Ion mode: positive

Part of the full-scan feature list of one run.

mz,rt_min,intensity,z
335.237,11.14,6.7e1,-
259.193,11.14,3.5e1,-
563.118,11.14,3.1e1,1
307.179,11.14,3.0e1,-
562.129,11.14,2.4e1,-
267.147,11.14,2.2e1,-
991.404,11.15,4.2e1,-
467.096,11.15,3.7e1,-
1032.391,11.15,3.1e1,-
229.036,11.15,2.6e1,-
281.078,11.15,2.4e1,-
130.968,11.15,1.9e1,-
536.256,11.15,1.5e1,-
302.968,11.15,2.0e1,-
130.007,11.16,1.4e1,-
184.984,11.17,2.2e1,-
128.950,11.17,2.0e1,-
111.524,11.18,2.6e1,-
158.962,11.19,6.1e1,-
338.262,11.20,6.1e1,-
471.130,11.20,3.8e1,-
141.960,11.20,3.4e1,-
139.991,11.20,3.2e1,-
532.176,11.20,2.2e1,-
143.960,11.20,2.7e1,-
500.237,11.21,7.1e1,-
410.173,11.21,3.3e1,-
392.159,11.21,3.1e1,-
370.149,11.21,2.2e1,-
501.233,11.21,2.1e1,-
956.469,11.22,3.6e1,-
113.017,11.22,1.4e1,-
534.171,11.23,3.6e1,-
637.147,11.23,2.9e1,-
526.720,11.23,1.4e1,-
287.617,11.26,4.9e1,-
546.755,11.26,4.2e1,-
453.215,11.26,3.7e1,-
624.211,11.26,2.2e1,-
558.253,11.26,2.1e1,-
1063.539,11.26,1.7e1,-
562.245,11.26,5.5e1,-
547.263,11.26,5.1e1,-
548.758,11.26,3.2e1,-
549.250,11.26,3.0e1,-
620.219,11.26,2.9e1,-
1152.421,11.26,2.4e1,-
337.150,11.26,2.2e1,-
130.972,11.26,1.9e1,-
806.410,11.26,1.5e1,-
240.092,11.27,4.8e1,-
521.742,11.27,3.9e1,-
1122.494,11.27,2.5e1,-
536.194,11.27,1.7e1,-
619.205,11.28,4.0e1,-
1120.501,11.28,3.4e1,-
110.022,11.28,3.3e1,-
1122.466,11.28,2.6e1,-
128.953,11.28,1.9e1,-
596.263,11.29,8.4e1,1
632.148,11.29,8.1e1,-
288.619,11.29,4.5e1,2
186.959,11.31,2.7e1,-
1151.388,11.31,2.4e1,-
440.242,11.32,3.1e1,-
139.990,11.33,3.4e1,-
617.191,11.33,3.1e1,-
1149.420,11.33,3.0e1,-
1146.414,11.33,1.7e1,-
534.291,11.34,2.9e1,-
545.733,11.34,1.7e1,-
511.224,11.35,6.3e1,-
569.198,11.35,5.1e1,-
553.238,11.35,3.3e1,-
431.162,11.35,2.7e1,-
543.236,11.36,5.0e1,-
568.187,11.36,5.0e1,-
515.284,11.36,3.7e1,-
561.354,11.36,3.2e1,-
571.207,11.36,2.9e1,-
542.737,11.36,1.8e1,-
573.184,11.36,1.6e1,-
576.175,11.36,1.6e1,-
1036.496,11.37,5.9e1,-
544.230,11.37,5.5e1,2
286.107,11.37,2.2e1,-
492.277,11.37,1.4e1,-
701.323,11.37,5.9e1,1
293.206,11.37,1.5e1,-
275.185,11.38,2.1e1,-
732.237,11.38,1.4e1,-
696.357,11.39,2.4e1,-
128.957,11.39,1.8e1,-
100.513,11.40,2.9e1,-
575.155,11.40,2.1e1,-
111.520,11.42,2.2e1,-
143.960,11.43,1.9e1,-
130.009,11.43,1.5e1,-
1028.444,11.43,1.5e1,-
141.963,11.44,2.7e1,-
467.087,11.44,2.7e1,-
1009.419,11.45,5.3e1,-
563.136,11.45,3.0e1,-
281.079,11.45,2.2e1,-
130.970,11.45,2.1e1,-
534.176,11.46,3.4e1,-
1065.334,11.46,3.0e1,1
155.010,11.46,2.0e1,-
1007.435,11.46,1.8e1,-
1011.425,11.47,8.0e1,-
506.228,11.47,3.7e1,-
490.228,11.47,3.7e1,-
370.142,11.47,2.6e1,-
1062.327,11.47,1.6e1,1
955.493,11.48,7.9e1,-
561.138,11.48,6.6e1,-
500.245,11.48,6.5e1,-
560.140,11.48,4.5e1,-
1010.405,11.48,2.8e1,-
410.177,11.48,2.4e1,-
184.984,11.48,2.0e1,-
565.139,11.48,1.8e1,-
259.195,11.48,5.3e1,-
559.129,11.48,3.9e1,-
986.452,11.48,3.0e1,1
1033.394,11.48,2.2e1,-
241.190,11.48,2.0e1,-
1031.394,11.48,2.0e1,-
471.214,11.49,5.2e1,-
1013.441,11.49,5.2e1,1
1012.427,11.49,4.4e1,-
1035.405,11.49,2.8e1,-
155.003,11.49,2.4e1,-
997.536,11.50,6.1e1,1
128.952,11.50,2.7e1,-
143.964,11.50,1.4e1,-
508.248,11.51,4.7e1,-
471.117,11.51,3.4e1,-
540.715,11.51,2.8e1,-
1067.350,11.51,2.5e1,-
1049.470,11.51,1.6e1,-
300.961,11.51,1.5e1,-
1039.575,11.52,8.0e1,-
1026.517,11.52,6.2e1,-
1048.484,11.52,2.7e1,-
100.511,11.52,2.5e1,-
1079.411,11.52,1.5e1,-
412.186,11.53,7.5e1,-
521.737,11.53,4.6e1,-
548.256,11.53,3.9e1,1
619.207,11.53,3.6e1,-
1027.504,11.53,2.9e1,-
287.614,11.53,3.7e1,-
141.959,11.53,2.5e1,-
546.756,11.54,2.2e1,-
287.113,11.54,1.8e1,-
1056.536,11.55,8.3e1,-
580.242,11.57,6.3e1,-
581.232,11.57,3.0e1,-
635.157,11.59,5.0e1,-
405.237,11.59,2.9e1,-
637.148,11.59,2.3e1,-
596.274,11.59,2.3e1,-
568.195,11.60,8.5e1,-
515.281,11.60,7.5e1,-
542.740,11.60,4.8e1,-
800.368,11.60,4.7e1,2
573.210,11.60,3.1e1,-
540.245,11.60,2.9e1,-
570.197,11.60,2.5e1,-
130.971,11.60,1.7e1,-
113.022,11.60,1.7e1,-
544.233,11.61,6.5e1,2
569.202,11.61,5.3e1,-
286.111,11.61,3.1e1,-
516.292,11.61,2.8e1,-
309.195,11.61,2.7e1,-
542.734,11.61,2.7e1,-
471.188,11.62,4.8e1,-
407.164,11.63,2.3e1,-
650.163,11.66,2.6e1,-
677.304,11.66,2.2e1,-
313.254,11.66,1.9e1,-
654.173,11.66,1.4e1,-
113.968,11.67,3.5e1,-
651.185,11.68,3.2e1,-
598.262,11.69,5.8e1,-
182.972,11.69,1.6e1,-
141.959,11.71,3.3e1,-
130.970,11.71,2.0e1,-
111.523,11.72,2.8e1,-
113.018,11.72,1.7e1,-
154.986,11.73,1.6e1,-
141.963,11.74,4.0e1,-
100.513,11.74,3.7e1,-
128.953,11.74,3.0e1,-
524.249,11.74,1.4e1,-
184.981,11.76,3.2e1,-
261.213,11.76,1.7e1,-
186.957,11.77,2.7e1,-
